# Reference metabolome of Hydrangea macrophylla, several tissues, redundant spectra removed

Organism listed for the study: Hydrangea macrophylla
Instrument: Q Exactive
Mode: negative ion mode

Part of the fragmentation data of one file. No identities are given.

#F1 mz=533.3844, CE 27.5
#mass/charge, Relative intensity
59.012, 100

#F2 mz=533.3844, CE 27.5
#mass/charge, Relative intensity
59.012, 100

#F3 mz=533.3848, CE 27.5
#mass/charge, Relative intensity
59.012, 100

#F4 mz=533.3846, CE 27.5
#mass/charge, Relative intensity
59.012, 100

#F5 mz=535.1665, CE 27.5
#mass/charge, Relative intensity
59.012, 6
68.997, 2
69.938, 2
71.013, 7
73.028, 27
85.028, 2
89.023, 5
95.013, 9
101.023, 11
119.034, 2
123.044, 7
155.034, 100
303.072, 5
535.167, 60

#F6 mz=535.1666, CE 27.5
#mass/charge, Relative intensity
59.012, 10
68.997, 6
71.013, 10
73.028, 23
87.007, 5
89.023, 7
95.013, 18
99.007, 8
101.023, 16
123.044, 10
127.039, 6
155.034, 65
303.071, 5
535.167, 100

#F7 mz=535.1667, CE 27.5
#mass/charge, Relative intensity
59.012, 9
67.018, 5
68.997, 9
69.033, 13
71.013, 7
89.023, 6
95.013, 16
99.008, 5
101.023, 20
123.044, 6
127.039, 21
155.034, 100
303.072, 19
535.167, 77

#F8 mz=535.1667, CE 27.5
#mass/charge, Relative intensity
59.012, 9
67.018, 8
71.012, 10
73.028, 23
89.023, 7
95.013, 13
99.008, 10
101.023, 23
123.044, 10
127.039, 23
131.034, 43
155.034, 42
303.072, 31
535.167, 100

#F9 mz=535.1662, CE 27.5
#mass/charge, Relative intensity
55.018, 8
59.013, 12
67.018, 8
71.012, 11
75.007, 14
95.013, 24
101.023, 13
123.044, 10
127.039, 23
131.034, 10
155.034, 82
191.055, 9
303.072, 15
535.166, 100

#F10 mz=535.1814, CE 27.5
#mass/charge, Relative intensity
59.012, 28
71.012, 19
85.028, 8
89.023, 6
93.033, 65
101.023, 14
113.023, 6
121.028, 35
137.023, 100
191.055, 12
197.060, 10
227.071, 71
281.066, 8
299.077, 7

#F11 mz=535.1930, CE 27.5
#mass/charge, Relative intensity
59.012, 43
71.013, 29
75.007, 20
89.023, 24
95.013, 30
96.959, 18
101.023, 24
132.044, 39
134.060, 28
155.034, 92
176.034, 13
191.055, 26
459.178, 15
503.167, 100

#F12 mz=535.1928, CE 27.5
#mass/charge, Relative intensity
59.012, 25
71.013, 13
89.023, 13
101.023, 9
132.044, 32
134.060, 21
176.035, 7
279.114, 15
323.104, 8
459.177, 18
503.167, 100
504.170, 12
517.181, 7
535.190, 11

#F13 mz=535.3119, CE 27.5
#mass/charge, Relative intensity
59.012, 86
71.012, 25
72.992, 4
73.028, 7
85.028, 11
89.023, 14
93.033, 4
101.023, 19
113.023, 10
119.034, 6
120.995, 7
161.045, 5
191.055, 17
535.312, 100

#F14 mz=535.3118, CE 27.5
#mass/charge, Relative intensity
59.012, 65
71.012, 17
73.028, 6
83.012, 4
85.028, 10
89.023, 6
93.033, 7
101.023, 16
113.023, 8
137.023, 6
191.055, 10
227.070, 5
457.281, 5
535.312, 100

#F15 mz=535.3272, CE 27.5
#mass/charge, Relative intensity
59.013, 11
78.958, 5
83.049, 6
123.080, 7
152.995, 7
163.112, 5
199.133, 14
209.118, 100
210.121, 5
227.128, 21
245.190, 5
289.181, 44
307.191, 66
308.195, 4

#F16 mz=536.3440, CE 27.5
#mass/charge, Relative intensity
59.013, 100
71.013, 59
85.028, 10
89.023, 85
101.023, 42
113.023, 23
119.034, 42
179.055, 19
225.222, 22
271.227, 14
326.270, 52
356.280, 9
374.290, 12
536.345, 57

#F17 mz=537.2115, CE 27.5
#mass/charge, Relative intensity
59.012, 100
71.013, 72
73.028, 32
85.028, 38
87.007, 27
89.023, 69
101.023, 63
131.034, 25
135.982, 53
136.990, 40
149.044, 45
191.055, 76
213.092, 35
537.205, 89

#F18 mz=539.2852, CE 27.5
#mass/charge, Relative intensity
59.012, 33
71.012, 7
73.028, 2
85.028, 4
101.023, 7
113.023, 3
161.045, 4
191.055, 4
317.212, 100
318.215, 8
406.128, 2
479.264, 23
480.270, 3

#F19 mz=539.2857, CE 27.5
#mass/charge, Relative intensity
59.012, 29
71.012, 7
73.028, 2
83.013, 3
85.028, 4
89.023, 2
101.023, 10
113.023, 2
217.002, 2
317.212, 100
318.215, 6
479.264, 69
480.268, 6

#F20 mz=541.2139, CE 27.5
#mass/charge, Relative intensity
59.013, 29
71.013, 21
73.028, 62
80.964, 11
89.023, 31
101.023, 24
125.023, 14
125.060, 17
143.070, 84
155.107, 76
179.055, 25
217.108, 100
259.118, 49
541.220, 28

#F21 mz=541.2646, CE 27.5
#mass/charge, Relative intensity
59.012, 14
99.007, 14
125.096, 8
179.107, 9
181.122, 12
191.055, 10
197.118, 47
207.102, 20
225.113, 32
241.108, 9
243.123, 15
315.144, 9
317.160, 8
541.264, 100

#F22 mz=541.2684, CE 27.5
#mass/charge, Relative intensity
71.012, 7
78.985, 5
79.956, 9
80.964, 56
87.007, 3
94.980, 16
106.980, 3
125.023, 3
134.975, 5
148.990, 6
152.985, 5
164.985, 10
225.007, 15
541.268, 100

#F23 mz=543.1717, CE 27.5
#mass/charge, Relative intensity
59.013, 11
67.018, 7
68.997, 6
69.033, 6
71.013, 7
93.033, 83
95.013, 23
101.023, 13
123.044, 17
127.039, 16
137.023, 49
155.034, 100
311.077, 30
543.172, 63

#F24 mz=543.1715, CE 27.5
#mass/charge, Relative intensity
59.013, 10
93.033, 63
95.013, 14
123.044, 17
135.044, 18
137.023, 36
155.034, 62
163.039, 11
177.055, 11
191.034, 10
235.061, 18
279.051, 26
311.077, 18
543.172, 100

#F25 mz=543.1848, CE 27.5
#mass/charge, Relative intensity
78.958, 31
80.964, 6
83.049, 7
96.968, 7
152.995, 31
163.112, 6
165.128, 4
209.118, 70
210.121, 3
223.001, 3
227.128, 11
241.011, 15
315.049, 4
543.183, 100

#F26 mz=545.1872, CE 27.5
#mass/charge, Relative intensity
57.033, 73
59.013, 94
71.013, 38
85.028, 19
93.033, 18
99.044, 68
101.023, 45
113.023, 21
125.023, 39
161.045, 21
269.103, 48
383.135, 18
401.145, 100
545.183, 32

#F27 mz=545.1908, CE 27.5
#mass/charge, Relative intensity
71.012, 5
78.985, 4
79.956, 7
80.964, 49
94.980, 13
101.023, 4
122.975, 4
134.975, 4
148.991, 6
152.985, 6
164.985, 9
225.007, 19
501.164, 13
545.191, 100

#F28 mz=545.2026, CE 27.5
#mass/charge, Relative intensity
59.012, 4
67.018, 5
85.028, 9
87.007, 10
93.033, 33
111.044, 5
173.045, 24
186.068, 3
191.055, 100
192.059, 4
215.071, 16
233.066, 4
256.074, 10
545.203, 8

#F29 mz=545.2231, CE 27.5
#mass/charge, Relative intensity
59.012, 17
71.013, 27
80.964, 9
85.028, 8
87.007, 32
89.023, 13
96.959, 13
101.023, 9
113.023, 7
115.003, 57
157.013, 9
175.024, 100
191.055, 16
527.178, 7

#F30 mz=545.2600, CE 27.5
#mass/charge, Relative intensity
59.012, 30
71.012, 28
73.028, 7
85.028, 16
87.007, 8
89.023, 15
93.033, 11
101.023, 11
131.034, 8
173.045, 9
191.055, 67
235.170, 9
353.139, 14
545.261, 100

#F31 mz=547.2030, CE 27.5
#mass/charge, Relative intensity
59.013, 8
69.033, 100
71.012, 10
89.023, 9
96.959, 6
97.028, 21
99.007, 27
101.023, 6
141.018, 9
149.044, 7
185.008, 90
191.055, 6
361.186, 13
547.202, 15

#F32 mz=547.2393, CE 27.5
#mass/charge, Relative intensity
59.012, 53
69.033, 8
71.012, 47
73.028, 6
85.028, 8
87.007, 6
89.023, 84
101.023, 43
113.023, 9
119.034, 8
131.034, 30
149.045, 100
185.008, 9
191.055, 21

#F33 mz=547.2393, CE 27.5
#mass/charge, Relative intensity
59.012, 72
71.012, 63
73.028, 11
85.028, 12
89.023, 100
96.959, 21
101.023, 56
113.023, 18
119.034, 21
131.034, 23
149.045, 62
161.045, 11
179.055, 36
191.055, 28

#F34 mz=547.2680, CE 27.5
#mass/charge, Relative intensity
59.012, 100
67.018, 8
71.012, 13
73.028, 15
85.028, 12
87.008, 13
93.033, 54
96.959, 18
135.044, 10
173.045, 32
191.055, 71
192.058, 9
311.222, 33
449.146, 13

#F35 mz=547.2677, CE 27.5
#mass/charge, Relative intensity
59.012, 53
71.012, 11
85.028, 17
87.008, 13
93.033, 50
173.045, 29
191.056, 64
192.059, 20
193.061, 13
209.117, 18
211.133, 14
253.092, 24
293.212, 14
311.222, 100

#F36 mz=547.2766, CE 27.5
#mass/charge, Relative intensity
59.012, 28
71.013, 22
85.028, 16
87.007, 14
89.023, 15
93.033, 43
101.023, 14
149.045, 17
173.045, 27
191.055, 100
192.059, 37
193.060, 32
215.071, 12
487.255, 19

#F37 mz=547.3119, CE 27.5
#mass/charge, Relative intensity
59.012, 24
61.987, 2
71.013, 3
89.023, 3
101.023, 3
191.055, 3
251.201, 100
252.205, 8
253.092, 13

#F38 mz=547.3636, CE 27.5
#mass/charge, Relative intensity
59.012, 100

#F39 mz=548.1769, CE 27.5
#mass/charge, Relative intensity
59.012, 13
71.013, 10
72.992, 39
89.023, 9
97.028, 11
144.044, 7
158.060, 17
191.055, 7
202.050, 9
226.087, 6
236.071, 7
254.082, 17
316.082, 46
548.177, 100

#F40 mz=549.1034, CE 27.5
#mass/charge, Relative intensity
121.028, 100
122.032, 4
165.018, 52
181.065, 3
197.060, 2
505.114, 2
549.103, 25

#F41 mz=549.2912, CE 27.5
#mass/charge, Relative intensity
59.012, 79
71.012, 100
73.028, 23
83.013, 10
85.028, 33
89.023, 65
101.023, 56
113.023, 28
131.034, 25
149.044, 22
161.045, 25
191.055, 18
417.249, 71
549.291, 96

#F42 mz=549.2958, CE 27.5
#mass/charge, Relative intensity
79.956, 2
96.959, 100

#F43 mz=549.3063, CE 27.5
#mass/charge, Relative intensity
59.012, 11
69.033, 2
71.049, 2
125.096, 2
151.111, 2
153.128, 2
179.107, 7
197.118, 61
198.120, 3
241.108, 100
242.111, 5
307.191, 3
407.175, 2
549.304, 7

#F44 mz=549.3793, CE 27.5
#mass/charge, Relative intensity
59.012, 100
71.012, 2
191.055, 5
215.071, 2
489.360, 4

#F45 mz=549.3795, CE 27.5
#mass/charge, Relative intensity
59.012, 100

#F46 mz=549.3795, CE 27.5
#mass/charge, Relative intensity
59.012, 100
191.055, 6

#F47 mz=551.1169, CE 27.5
#mass/charge, Relative intensity
87.008, 12
93.033, 48
101.023, 9
134.036, 14
135.044, 100
165.055, 8
173.045, 28
179.034, 26
191.055, 54
193.050, 18
353.088, 29
389.124, 15
515.140, 58
551.115, 48

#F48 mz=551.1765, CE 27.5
#mass/charge, Relative intensity
59.012, 13
69.033, 37
71.013, 16
97.028, 21
107.013, 19
108.021, 25
125.023, 47
135.008, 38
151.003, 27
152.011, 77
242.058, 26
243.066, 100
443.119, 22
551.177, 26

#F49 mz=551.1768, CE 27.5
#mass/charge, Relative intensity
59.012, 5
65.038, 4
71.012, 10
91.018, 43
101.023, 4
109.028, 63
135.008, 100
137.023, 15
153.018, 70
191.055, 3
297.061, 5
315.072, 12
443.119, 81
444.123, 6

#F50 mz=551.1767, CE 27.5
#mass/charge, Relative intensity
59.012, 5
65.038, 4
71.013, 12
91.018, 44
101.023, 5
109.028, 64
135.008, 100
137.023, 16
153.018, 72
191.055, 4
297.061, 4
315.072, 10
443.119, 78
444.123, 7

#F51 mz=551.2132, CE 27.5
#mass/charge, Relative intensity
59.012, 5
87.007, 4
175.039, 14
180.042, 10
189.055, 6
190.063, 20
191.055, 4
191.070, 11
193.050, 9
205.086, 15
207.065, 5
208.073, 11
359.150, 100
360.152, 7

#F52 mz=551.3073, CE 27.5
#mass/charge, Relative intensity
59.012, 62
71.012, 23
72.992, 5
73.028, 8
85.028, 13
87.007, 7
89.023, 13
101.023, 20
113.023, 14
135.044, 6
191.055, 18
521.203, 12
533.203, 12
551.308, 100

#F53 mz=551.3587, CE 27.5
#mass/charge, Relative intensity
69.033, 6
151.112, 2
161.096, 5
179.107, 15
197.118, 76
198.121, 3
223.097, 4
235.207, 4
241.108, 14
253.217, 11
297.135, 3
315.145, 100
316.147, 7
551.359, 11

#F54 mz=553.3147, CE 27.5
#mass/charge, Relative intensity
52.916, 88
58.974, 88
105.937, 99
131.118, 91
207.075, 88
549.633, 100

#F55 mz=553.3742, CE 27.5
#mass/charge, Relative intensity
69.033, 12
123.080, 3
125.096, 5
151.112, 6
161.096, 13
179.107, 39
197.118, 99
198.121, 3
223.097, 7
241.108, 15
255.232, 100
297.134, 9
315.145, 17
553.374, 80

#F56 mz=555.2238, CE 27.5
#mass/charge, Relative intensity
109.028, 9
133.029, 7
149.023, 17
150.031, 54
151.039, 8
165.055, 43
195.065, 24
209.118, 12
344.126, 8
359.150, 27
461.158, 6
507.202, 100
508.206, 14
555.223, 9

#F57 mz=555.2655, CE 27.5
#mass/charge, Relative intensity
59.013, 50
71.013, 44
75.007, 22
85.028, 23
89.023, 30
93.033, 20
101.023, 31
114.055, 29
183.056, 64
191.055, 87
209.118, 100
253.093, 19
279.077, 51
511.172, 52

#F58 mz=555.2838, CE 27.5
#mass/charge, Relative intensity
71.013, 6
78.985, 5
79.956, 8
80.964, 52
85.028, 3
94.980, 12
106.980, 3
134.974, 4
148.990, 5
152.985, 5
164.985, 10
225.007, 15
299.044, 3
555.284, 100

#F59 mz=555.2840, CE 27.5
#mass/charge, Relative intensity
71.013, 6
78.985, 5
79.956, 10
80.964, 67
94.980, 14
106.980, 3
122.975, 3
125.023, 3
134.975, 5
148.990, 5
152.985, 5
164.985, 11
225.007, 15
555.284, 100

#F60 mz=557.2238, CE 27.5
#mass/charge, Relative intensity
59.012, 100
71.012, 2
83.049, 3
151.112, 3
169.122, 18
191.056, 2
197.118, 19
209.118, 27
221.081, 2
227.128, 4
359.281, 7
525.270, 27
526.274, 3
